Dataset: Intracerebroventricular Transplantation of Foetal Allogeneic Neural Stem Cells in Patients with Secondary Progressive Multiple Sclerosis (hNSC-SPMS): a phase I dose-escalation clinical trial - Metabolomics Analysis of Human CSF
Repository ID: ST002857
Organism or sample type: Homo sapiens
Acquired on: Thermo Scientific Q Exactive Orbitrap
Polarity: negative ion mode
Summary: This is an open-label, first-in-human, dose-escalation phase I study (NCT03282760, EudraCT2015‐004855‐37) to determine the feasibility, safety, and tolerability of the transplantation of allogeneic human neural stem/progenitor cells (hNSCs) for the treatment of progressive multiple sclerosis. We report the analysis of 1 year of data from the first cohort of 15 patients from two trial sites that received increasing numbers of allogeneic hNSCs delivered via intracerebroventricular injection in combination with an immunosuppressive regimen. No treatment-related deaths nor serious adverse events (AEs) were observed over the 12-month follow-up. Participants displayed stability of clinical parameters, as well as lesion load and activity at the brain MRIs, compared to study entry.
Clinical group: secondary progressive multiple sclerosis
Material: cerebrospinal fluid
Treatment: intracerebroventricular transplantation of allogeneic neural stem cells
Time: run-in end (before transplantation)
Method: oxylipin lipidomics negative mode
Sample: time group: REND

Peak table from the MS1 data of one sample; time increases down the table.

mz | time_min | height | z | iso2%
232.9231 | 0.57 | 1.2e5 | - | -
343.8936 | 0.57 | 1.1e5 | - | -
232.9316 | 0.57 | 9.1e4 | - | -
338.9672 | 0.57 | 7.8e4 | - | -
279.9120 | 0.57 | 6.7e4 | - | -
523.9170 | 0.57 | 6.5e4 | - | -
175.9679 | 0.57 | 5.2e4 | - | -
380.9390 | 0.58 | 1.8e5 | - | -
292.9744 | 0.58 | 1.4e5 | - | -
216.9367 | 0.58 | 1.2e5 | - | -
270.9922 | 0.58 | 1.2e5 | - | -
284.9247 | 0.58 | 1.2e5 | - | -
628.8740 | 0.58 | 1.0e5 | - | -
306.9899 | 0.58 | 9.4e4 | - | -
440.8836 | 0.58 | 8.2e4 | - | -
338.9796 | 0.58 | 7.8e4 | - | -
285.0078 | 0.58 | 7.1e4 | - | -
748.8706 | 0.59 | 2.7e5 | 1 | 37
365.8880 | 0.59 | 2.0e5 | - | -
352.9120 | 0.59 | 1.6e5 | - | -
329.9017 | 0.59 | 1.6e5 | - | -
411.8809 | 0.59 | 1.5e5 | - | -
258.9158 | 0.59 | 1.3e5 | - | -
254.9262 | 0.59 | 1.3e5 | - | -
406.9670 | 0.59 | 1.3e5 | - | -
193.9259 | 0.59 | 9.9e4 | - | -
328.9039 | 0.59 | 9.1e4 | - | -
360.9618 | 0.59 | 8.5e4 | - | -
465.8760 | 0.59 | 8.3e4 | - | -
464.8783 | 0.59 | 6.7e4 | - | -
420.9826 | 0.59 | 6.5e4 | - | -
131.0813 | 0.59 | 5.7e4 | - | -
154.9951 | 0.59 | 5.1e4 | - | -
374.9771 | 0.59 | 3.9e4 | - | -
192.1136 | 0.59 | 3.8e4 | - | -
352.9955 | 0.59 | 3.8e4 | - | -
230.1044 | 0.59 | 3.5e4 | - | -
496.9500 | 0.59 | 2.6e5 | - | -
292.9868 | 0.59 | 2.5e5 | - | -
326.9033 | 0.59 | 2.2e5 | - | -
428.9614 | 0.59 | 1.9e5 | - | -
194.9730 | 0.59 | 1.3e5 | - | -
213.0849 | 0.59 | 1.1e5 | - | -
261.9141 | 0.59 | 1.1e5 | - | -
224.9989 | 0.59 | 1.0e5 | - | -
462.8779 | 0.59 | 1.0e5 | - | -
297.9005 | 0.59 | 9.8e4 | - | -
598.8527 | 0.59 | 9.7e4 | - | -
433.8750 | 0.59 | 9.5e4 | - | -
666.8405 | 0.59 | 9.5e4 | - | -
224.0315 | 0.59 | 9.2e4 | - | -
501.8627 | 0.59 | 9.1e4 | - | -
322.9137 | 0.59 | 9.0e4 | - | -
530.8653 | 0.59 | 8.2e4 | - | -
342.8727 | 0.59 | 7.1e4 | - | -
129.9745 | 0.59 | 7.1e4 | - | -
239.0148 | 0.59 | 6.9e4 | - | -
532.8660 | 0.59 | 6.1e4 | - | -
569.8506 | 0.59 | 5.0e4 | - | -
334.9457 | 0.59 | 5.0e4 | - | -
336.9419 | 0.59 | 4.9e4 | - | -
274.8853 | 0.59 | 4.8e4 | - | -
290.9712 | 0.59 | 4.6e4 | - | -
307.1023 | 0.59 | 4.2e4 | - | -
142.9950 | 0.59 | 4.0e4 | - | -
333.9382 | 0.59 | 3.8e4 | - | -
463.0409 | 0.59 | 3.7e4 | - | -
171.0014 | 0.59 | 3.7e4 | - | -
161.0710 | 0.59 | 3.3e4 | - | -
564.9373 | 0.60 | 2.2e5 | - | -
632.9256 | 0.60 | 2.0e5 | - | -
700.9120 | 0.60 | 1.5e5 | - | -
768.8992 | 0.60 | 1.1e5 | - | -
782.9143 | 0.60 | 8.4e4 | - | -
600.8535 | 0.60 | 7.1e4 | - | -
533.8643 | 0.60 | 6.6e4 | - | -
734.8280 | 0.60 | 6.5e4 | - | -
398.8859 | 0.60 | 6.4e4 | - | -
196.9712 | 0.60 | 6.4e4 | - | -
669.8381 | 0.60 | 6.3e4 | - | -
737.8265 | 0.60 | 5.3e4 | - | -
668.8406 | 0.60 | 5.1e4 | - | -
736.8283 | 0.60 | 4.0e4 | - | -
278.9708 | 0.60 | 3.5e4 | - | -
151.0113 | 0.60 | 3.4e4 | - | -
396.8908 | 0.60 | 1.8e5 | - | -
646.9404 | 0.60 | 1.2e5 | - | -
145.0971 | 0.60 | 9.8e4 | - | -
713.8757 | 0.60 | 9.4e4 | - | -
248.5485 | 0.60 | 9.2e4 | - | -
417.0482 | 0.60 | 6.9e4 | - | -
756.9848 | 0.60 | 6.9e4 | - | -
553.0236 | 0.60 | 6.5e4 | - | -
748.3704 | 0.60 | 6.0e4 | - | -
304.9479 | 0.60 | 5.5e4 | - | -
380.0062 | 0.60 | 3.9e4 | - | -
650.8672 | 0.61 | 2.8e5 | - | -
171.0265 | 0.61 | 2.3e5 | - | -
690.8794 | 0.61 | 1.9e5 | - | -
400.9090 | 0.61 | 1.9e5 | - | -
